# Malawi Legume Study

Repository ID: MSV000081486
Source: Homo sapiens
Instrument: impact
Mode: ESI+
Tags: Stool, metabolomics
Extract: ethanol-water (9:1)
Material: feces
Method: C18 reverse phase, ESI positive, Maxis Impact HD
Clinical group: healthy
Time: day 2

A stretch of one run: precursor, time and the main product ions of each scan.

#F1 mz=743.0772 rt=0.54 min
strong (>30%): 645.0125 644.0057
medium (5-30%): 644.9153 272.0830 123.0609 122.0591 119.0920
weak (<5%): 646.0543 622.0234 477.8000 477.4622 403.0709 279.8831 214.1827

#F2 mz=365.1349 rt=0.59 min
strong (>30%): 365.1371
medium (5-30%): 359.3390 337.2016 307.1570 281.9489 262.9892 261.9854 259.1230 250.9734 244.9344 136.0682 135.0140 130.0846 98.8599

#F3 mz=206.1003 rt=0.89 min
strong (>30%): 188.0717 146.0585
medium (5-30%): 190.0812 189.0770 170.0610 159.0934 144.0812 132.0807
weak (<5%): 195.0211 163.0035 160.0929 143.0709 118.0659 117.0503

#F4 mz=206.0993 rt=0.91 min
strong (>30%): 188.0711 146.0610
medium (5-30%): 170.0614 165.1126 159.0941 144.0757 143.0754 132.0778 119.0668 118.0641 117.0569 114.9666 105.0316 79.9538

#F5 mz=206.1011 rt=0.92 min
strong (>30%): 188.0712 146.0608
medium (5-30%): 189.0723 170.0599 159.0953 147.0652 144.0822 118.0645
weak (<5%): 201.0925 190.7778 185.0274 142.0633 132.0858 106.0381

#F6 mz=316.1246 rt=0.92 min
strong (>30%): 149.0593
medium (5-30%): 150.0627 149.0335 105.0347
weak (<5%): 119.0862 80.9446

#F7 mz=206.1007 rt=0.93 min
strong (>30%): 188.0693
medium (5-30%): 189.0756 159.0966 147.0651 146.0598 144.0802 132.0807 118.0642
weak (<5%): 165.1133 160.0872 143.0741 130.0645 115.0512 84.9586

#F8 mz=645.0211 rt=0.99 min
strong (>30%): 645.0118 568.4033 549.3258 490.3293 456.9333 430.8761 384.3723 379.0525 149.0642
medium (5-30%): 557.3545 504.9264 466.5471 388.7993 261.0172

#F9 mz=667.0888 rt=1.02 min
strong (>30%): 622.0358
medium (5-30%): 623.0327 504.8159 496.5471 456.0317 403.9059 331.9487 330.0164 327.1289 316.9407 309.0702 299.9895 245.9265 204.9792

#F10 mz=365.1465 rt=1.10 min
strong (>30%): 362.6904 358.2431 340.9219 340.3781 337.2128 324.0523 316.8488 307.0971 225.9856 219.0426 218.9806 192.0714 182.9950 115.0789

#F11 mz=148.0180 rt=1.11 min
strong (>30%): 130.0863 118.9453 105.0345 95.0484 84.9630
medium (5-30%): 124.9947 120.0231

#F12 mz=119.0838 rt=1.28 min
strong (>30%): 96.9953 95.0117 78.9841

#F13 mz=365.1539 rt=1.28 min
strong (>30%): 345.0110 339.2260 334.9517 324.9668 319.2033 318.9066 289.0930 257.1402 256.9794 243.0932 234.9828 227.0262 204.8450 105.0678

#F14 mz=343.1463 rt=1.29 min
strong (>30%): 163.0753
medium (5-30%): 328.0606 309.9427 293.1648 261.0598 247.0827 245.8798 242.1304 202.1361 177.0092 164.0829 163.1406 117.0542 105.0332

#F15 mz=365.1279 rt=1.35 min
strong (>30%): 363.1773 345.3722 338.2654 320.0105 271.0531 261.9550 259.0892 253.9976 247.0493 239.0932 235.8850 227.9795 209.0102 166.0887

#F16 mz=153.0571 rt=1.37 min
strong (>30%): 107.0488
medium (5-30%): 153.0565 131.0285 116.9299 109.0978 108.0552 97.9922

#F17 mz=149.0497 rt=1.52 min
strong (>30%): 105.0349
medium (5-30%): 130.0807 125.9643 122.0196 121.0643 105.9778 84.9601

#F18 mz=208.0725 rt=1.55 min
strong (>30%): 190.0497 162.0563
medium (5-30%): 163.0578 144.0470 134.0592
weak (<5%): 192.9930 185.0826 184.9712 167.0084 166.0598 125.9633 105.1138 83.0903 77.0412

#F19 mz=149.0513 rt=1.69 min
strong (>30%): 105.0337
medium (5-30%): 132.0190 131.0153 122.0187 99.0042 77.0379

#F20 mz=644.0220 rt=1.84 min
strong (>30%): 641.0071
medium (5-30%): 602.0323 553.2720 520.9633 505.0755 501.5750 413.0935 372.9899 361.3897 338.8013 278.9185 267.0240 264.0098 213.9625

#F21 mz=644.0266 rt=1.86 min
strong (>30%): 641.5217 640.9999 482.4624 469.8545 439.6570 427.0859 415.1478 394.8947 381.0280 333.1154 250.9919 245.0446 166.0087 149.0592

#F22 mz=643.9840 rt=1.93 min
strong (>30%): 631.8864 622.0266 602.0292 591.8021 572.4141 567.9674 480.9300 439.1750 349.8795 327.1269 320.1209 300.9822 288.0091 144.0685

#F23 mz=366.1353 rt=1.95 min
strong (>30%): 345.3266 345.2253 343.0656 339.2237 337.1802 320.8273 304.9818 280.9622 261.0467 254.9198 253.0034 202.0958 159.9680 129.1017

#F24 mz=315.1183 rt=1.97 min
strong (>30%): 149.0598
medium (5-30%): 150.0627 105.0333
weak (<5%): 305.6972 263.0004 232.0710 149.0303 106.0472

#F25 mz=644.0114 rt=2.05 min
strong (>30%): 644.0100
medium (5-30%): 641.0036 622.0311 602.0215 562.0035 557.8100 530.8384 476.1609 455.9936 306.0406 248.9836 168.0027 125.9953 80.9470

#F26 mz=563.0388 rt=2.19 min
strong (>30%): 293.0142
medium (5-30%): 561.0557 553.2111 522.0623 464.4747 412.0347 350.9690 345.0159 311.0289 295.0092 294.0211 271.9595 240.1323 155.9914

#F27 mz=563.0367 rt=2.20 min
strong (>30%): 293.0082
medium (5-30%): 530.4266 510.1904 497.4729 481.8958 473.4493 437.5295 396.8898 363.0071 345.0139 299.9948 295.0083 253.1171 206.0150

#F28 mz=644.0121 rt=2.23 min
strong (>30%): 644.0178
medium (5-30%): 641.5003 641.0177 544.9965 540.0054 531.0836 516.8931 400.9634 392.4263 373.8635 325.1966 275.0736 269.0162 203.0480

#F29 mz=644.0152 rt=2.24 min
strong (>30%): 644.0099
medium (5-30%): 622.0436 407.9350
weak (<5%): 640.9827 557.4780 493.1176 396.3036 382.9953 337.1094 322.0639 273.0321 219.8399 210.8816 163.9075

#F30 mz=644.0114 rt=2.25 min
strong (>30%): 644.0096
medium (5-30%): 641.5051 640.9982 602.0148 364.9221
weak (<5%): 623.0352 568.1393 513.8594 511.0821 451.1206 428.9891 325.9497 281.1073 83.0568

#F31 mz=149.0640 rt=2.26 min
strong (>30%): 140.9927 132.0000 130.0968 105.0336 105.0176 97.0277 95.0498 88.0770
medium (5-30%): 116.9646

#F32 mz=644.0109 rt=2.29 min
strong (>30%): 644.0118
medium (5-30%): 641.0140 602.0293 505.8217
weak (<5%): 584.8067 505.5215 443.9154 408.4315 364.8843 355.2164 333.2003 311.1290 282.9227 150.0673

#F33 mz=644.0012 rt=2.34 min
strong (>30%): 644.0078
medium (5-30%): 641.5112 641.0043 637.9855 622.0351
weak (<5%): 633.6898 438.4563 418.8887 394.0702 281.9010 270.0338 215.1327 169.1342 149.0522

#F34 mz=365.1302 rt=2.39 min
strong (>30%): 347.1642 345.0871 307.1572 296.1017 266.0056 260.0757 253.0359 245.9958 237.0219 211.1409 198.9087 180.9974 169.0582 140.0732

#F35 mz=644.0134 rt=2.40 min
strong (>30%): 644.0100
medium (5-30%): 641.0133 570.0271 540.0936 540.0153 528.9509 446.7801 442.9779 337.1178 308.9958 297.0328 296.9522 294.9868 272.0977

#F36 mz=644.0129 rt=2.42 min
strong (>30%): 644.0133
medium (5-30%): 602.7400 602.0229 554.9080 524.3513 520.7037 460.9765 460.6855 450.3962 412.3732 406.1282 398.9406 270.9847 163.0661

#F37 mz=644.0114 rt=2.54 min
strong (>30%): 644.0112
medium (5-30%): 640.9942 602.0226 550.2124 477.0735 460.8112 430.9493 424.0737 407.0702 405.0219 383.0167 305.0823 282.0910 255.9838

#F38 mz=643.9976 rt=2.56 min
strong (>30%): 641.0104 602.0229 550.1264 498.3097 469.5513 419.3930 418.0565 407.0978 351.9656 337.1040 337.0463 334.0874 330.1580 149.0605

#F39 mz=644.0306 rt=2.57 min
strong (>30%): 641.0094 600.5676 587.7104 569.8936 566.2238 514.2007 504.1820 423.9247 410.8711 405.4903 357.2333 333.9449 285.0613 186.0703

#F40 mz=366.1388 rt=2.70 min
strong (>30%): 366.1432
medium (5-30%): 360.9249 339.2208 286.1234 273.1792 273.0744 265.9585 263.0861 257.1294 247.0304 188.1723 182.9666 182.0791 166.1326

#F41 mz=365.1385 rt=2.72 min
strong (>30%): 365.1371
medium (5-30%): 359.2447 304.0904 272.8934 145.0667 89.0620
weak (<5%): 345.2043 337.1938 225.0428 189.0159 181.0351 138.0889 117.9976 86.0953

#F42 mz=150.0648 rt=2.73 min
strong (>30%): 150.0637 106.0351 105.0338
medium (5-30%): 138.0340 128.0255 124.0327 97.9911 92.9487 91.0528 74.9522

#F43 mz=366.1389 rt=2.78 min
strong (>30%): 366.1348
medium (5-30%): 364.3357 347.3130 304.1183 303.1899 283.0639 275.1149 269.9975 240.9469 209.1465 166.0840 161.1267 130.0679 119.0445

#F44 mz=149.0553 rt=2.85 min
strong (>30%): 149.0591 105.0341
medium (5-30%): 146.0373
weak (<5%): 130.0078 122.0214 111.0155 106.0412 84.9579

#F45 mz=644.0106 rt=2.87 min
strong (>30%): 644.0127
medium (5-30%): 641.2755 641.0090 590.1019 554.0362 553.0276 511.0710 385.9930 366.9653 339.0547 334.0909 332.9460 259.9245 238.0379

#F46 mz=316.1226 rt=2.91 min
strong (>30%): 149.0599
medium (5-30%): 150.0635 105.0346
weak (<5%): 269.1224 240.0062 228.0621 151.0642 149.0307 129.0537 119.0544 95.0838

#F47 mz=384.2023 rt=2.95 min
strong (>30%): 384.2029 260.1276
medium (5-30%): 351.0328 341.1710 341.0168 337.0569 261.1225 259.1197 233.1588 215.1339 157.0763 124.0577 120.0340 98.9841

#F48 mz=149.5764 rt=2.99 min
strong (>30%): 131.0050 128.0191 122.8626 105.0313 98.0293
medium (5-30%): 147.0738 133.1578 133.0502 122.0119 88.0129

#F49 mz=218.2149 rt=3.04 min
strong (>30%): 218.2140 215.0224
medium (5-30%): 214.1350 205.0552 204.0548 200.2037 200.1357 195.0466 194.9855 186.9869 177.0127 137.9186 105.0311 98.0689

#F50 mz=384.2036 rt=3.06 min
strong (>30%): 384.2036 260.1245
medium (5-30%): 368.1533 367.2732 306.9793 293.0012 261.1323 259.1311 242.0283 209.0269 200.0386 182.0846 140.0767 133.0860

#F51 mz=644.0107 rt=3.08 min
strong (>30%): 644.0109
medium (5-30%): 641.0150 580.0314 535.3788 500.9904 449.1393 449.0178 440.1169 402.8303 373.0065 371.1105 328.0157 286.0239 149.0666

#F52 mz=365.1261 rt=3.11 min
strong (>30%): 352.8822 348.0215 324.2104 291.1333 289.0432 282.1003 271.8975 268.1319 205.0793 169.0442 158.0931 155.1127 99.0803 86.0974

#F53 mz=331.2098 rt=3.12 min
strong (>30%): 331.2103 149.0596
medium (5-30%): 329.1972 150.0623
weak (<5%): 310.0132 300.1170 293.0454 262.0609 225.0059 187.0467 182.0201 165.1008 134.9991 105.0328

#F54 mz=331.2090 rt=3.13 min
strong (>30%): 331.2092 149.0605
medium (5-30%): 329.1922
weak (<5%): 322.6750 313.0678 296.0024 291.0258 271.0293 237.0811 234.0434 211.0506 201.0201 150.0629 105.0378

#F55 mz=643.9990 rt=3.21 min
strong (>30%): 640.9986 490.1575 450.7773 443.1382 413.9661 413.1150 377.9116 335.9093 333.0016 328.0450 252.9497 197.0129 157.1361 149.0613

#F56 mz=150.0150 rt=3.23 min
strong (>30%): 150.0160 105.0333
medium (5-30%): 148.0593 138.0283 135.0076 131.0270 126.0263 109.1034 106.0390 77.0413

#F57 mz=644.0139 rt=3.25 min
strong (>30%): 644.0089
medium (5-30%): 641.2389 641.0085 630.9980 602.0293 562.3608 551.9614 533.3255 501.9897 405.1519 363.1287 305.1126 297.0354 242.1453

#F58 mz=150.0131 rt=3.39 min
strong (>30%): 150.0141 132.0050 105.0352
medium (5-30%): 147.0002 146.0313 139.0421 122.0186 110.0469 108.9168 88.9369

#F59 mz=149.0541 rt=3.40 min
strong (>30%): 130.0109 126.9740 105.0335 102.0524
medium (5-30%): 144.9881 136.0330 130.0455 113.0177 112.0757 104.0158 77.0380

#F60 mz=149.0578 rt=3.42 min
strong (>30%): 149.0606
medium (5-30%): 105.0329
weak (<5%): 147.0392 139.9864 132.0013 117.0539

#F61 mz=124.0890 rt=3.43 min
strong (>30%): 124.0871
medium (5-30%): 84.9593
weak (<5%): 114.9671 100.0289 99.9438

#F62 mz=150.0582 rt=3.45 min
strong (>30%): 122.0188 106.0360 105.0330 104.0096
medium (5-30%): 146.0275 140.0014 132.0053 130.9581 128.0177 111.0784 108.9083 107.0872 99.0062 84.9590

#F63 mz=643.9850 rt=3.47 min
strong (>30%): 641.2131 549.1004 525.0913 516.6934 501.0763 499.8980 455.1338 383.9644 380.1598 345.1372 273.1543 269.8468 191.0247 148.0439

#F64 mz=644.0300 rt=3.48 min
strong (>30%): 641.3619 641.0189 577.3031 553.0838 502.7160 490.5990 441.1822 420.0219 322.9892 301.1120 263.0740 231.9099 110.0700 86.0986

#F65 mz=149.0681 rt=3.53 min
strong (>30%): 121.0768 105.0345
medium (5-30%): 132.0023 131.9254 108.0841

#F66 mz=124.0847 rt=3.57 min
strong (>30%): 124.0870
medium (5-30%): 90.9477 84.9616
weak (<5%): 108.0482

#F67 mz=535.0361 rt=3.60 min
strong (>30%): 535.0354 302.9889 188.0763
medium (5-30%): 533.0485 492.0679 487.5600 348.9762 319.9876 303.9851 300.9675 293.9562 289.9803 189.0797 183.9519

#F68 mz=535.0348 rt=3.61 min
strong (>30%): 535.0347 348.9736
medium (5-30%): 455.9969 346.9800 337.0986 319.9935 304.9801 303.9903 302.9900 286.9745 278.9913 201.9648 188.0761 183.9480

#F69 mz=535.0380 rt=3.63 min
strong (>30%): 535.0371 302.9865
medium (5-30%): 511.2538 458.8828 394.9233 365.9114 350.9804 348.9753 294.9093 203.1441 189.0822 188.0741 134.9202 130.0519

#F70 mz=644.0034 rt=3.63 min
strong (>30%): 612.7454 602.0284 552.8537 511.9463 509.0782 453.0164 418.4447 404.0586 341.9764 308.9368 212.9502 197.0745 183.0641 125.0357

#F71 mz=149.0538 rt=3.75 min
strong (>30%): 105.0327
medium (5-30%): 140.9503 131.9294 130.0085 128.0212 122.0218 107.0830 107.0585

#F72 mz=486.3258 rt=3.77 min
strong (>30%): 486.3203
medium (5-30%): 470.3181 468.5304 433.9986 421.0915 385.1234 380.9660 338.1015 337.0744 299.2559 215.0261 206.9573 172.0863 133.1018

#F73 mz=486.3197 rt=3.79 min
strong (>30%): 486.3218
medium (5-30%): 406.4822 399.0694 383.9228 368.9064 356.0376 282.1890 226.0410 205.0140 197.0144 191.9653 161.1338 145.1054 142.0757

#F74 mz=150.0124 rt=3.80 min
strong (>30%): 150.0152 122.0207 105.0367
medium (5-30%): 131.9987 128.0241 110.9736 82.0121

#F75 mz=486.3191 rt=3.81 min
strong (>30%): 486.3199
medium (5-30%): 464.1910 428.5258 428.0464 424.4688 359.1516 338.9457 337.1119 272.9516 250.1134 219.1408 173.0693 168.9081 106.0348

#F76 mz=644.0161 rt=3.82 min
strong (>30%): 644.0104
medium (5-30%): 642.3534 641.0005 412.8839 337.1029
weak (<5%): 593.3781 560.6298 482.8021 467.2677 462.2506 432.6562 334.2073 257.1010 254.1495

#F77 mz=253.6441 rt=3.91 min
strong (>30%): 251.1368 242.1358 224.1276
medium (5-30%): 233.1290 233.1067 216.0367 206.1201 197.1026 196.1080 190.0915 184.0945 176.0857 174.9868 170.0783

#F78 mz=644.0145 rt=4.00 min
strong (>30%): 644.0114
medium (5-30%): 642.0135 641.0029 602.0310 503.0209 445.2221 416.3643 409.2029 336.1965 332.9353 324.1070 313.1454 257.1898 165.1266

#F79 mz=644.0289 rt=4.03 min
strong (>30%): 627.1002 563.5170 549.1005 546.9808 513.1644 504.5009 457.3443 345.1693 337.1270 336.1133 260.9954 249.1664 209.1198 133.9902

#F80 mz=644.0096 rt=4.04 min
strong (>30%): 644.0092
medium (5-30%): 641.3075 641.0071 622.9730 535.7764 515.2567 477.2292 452.3378 434.9826 422.9154 337.1255 301.1668 262.1082 213.0175

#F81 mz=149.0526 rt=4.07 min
strong (>30%): 130.0078 106.0452 105.0298 77.0400
medium (5-30%): 123.0740

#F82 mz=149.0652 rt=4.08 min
strong (>30%): 105.0354 77.0393

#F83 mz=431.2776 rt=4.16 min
strong (>30%): 431.2784
medium (5-30%): 429.2588 374.2778 215.0182 185.1385 111.0401
weak (<5%): 382.0121 338.2561 331.9596 311.0149 255.1282 233.0695 178.9973 175.0408

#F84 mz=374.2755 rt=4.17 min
strong (>30%): 374.2800 355.2640
medium (5-30%): 356.2665 337.2547 247.1721 245.1510 187.1459 173.1376 147.1160 145.1027 133.0991 121.1008 119.0847 85.0642

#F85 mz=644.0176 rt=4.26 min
strong (>30%): 644.0114
medium (5-30%): 640.8760 630.6754 602.0396 510.2704 474.9516 473.2021 451.2649 424.9037 405.0619 325.1547 307.1645 299.0817 201.8927

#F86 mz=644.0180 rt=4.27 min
strong (>30%): 633.4095 575.3678 496.9177 482.5624 434.5254 378.1110 327.0226 314.9811 270.9341 246.9870 222.9440 194.8912 158.9586 140.9982

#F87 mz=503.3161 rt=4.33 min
strong (>30%): 503.3177
medium (5-30%): 500.3672 483.3525 448.0327 371.1445 308.8811 289.0027 271.0498 203.9725 195.1427 194.0578 191.1792 176.9068 149.0126

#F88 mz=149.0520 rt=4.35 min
strong (>30%): 128.0400 120.0696 105.0663 105.0336 88.0124
medium (5-30%): 130.0917 95.0465 77.0374

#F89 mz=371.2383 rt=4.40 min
strong (>30%): 371.2387
medium (5-30%): 369.1993 358.0107 338.0032 330.1106 328.9924 298.2678 290.0966 276.9579 223.1663 195.0267 173.0540 161.1361 133.0912

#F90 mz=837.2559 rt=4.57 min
strong (>30%): 432.2876 431.2774
medium (5-30%): 837.2583 824.8425 818.6028 817.5688 761.3345 426.3157 373.2778 356.2702 355.2633 337.2721 337.0997 119.0865

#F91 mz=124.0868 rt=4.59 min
strong (>30%): 124.0868
medium (5-30%): 124.0649 124.0360 123.0956 123.0368
weak (<5%): 123.0704
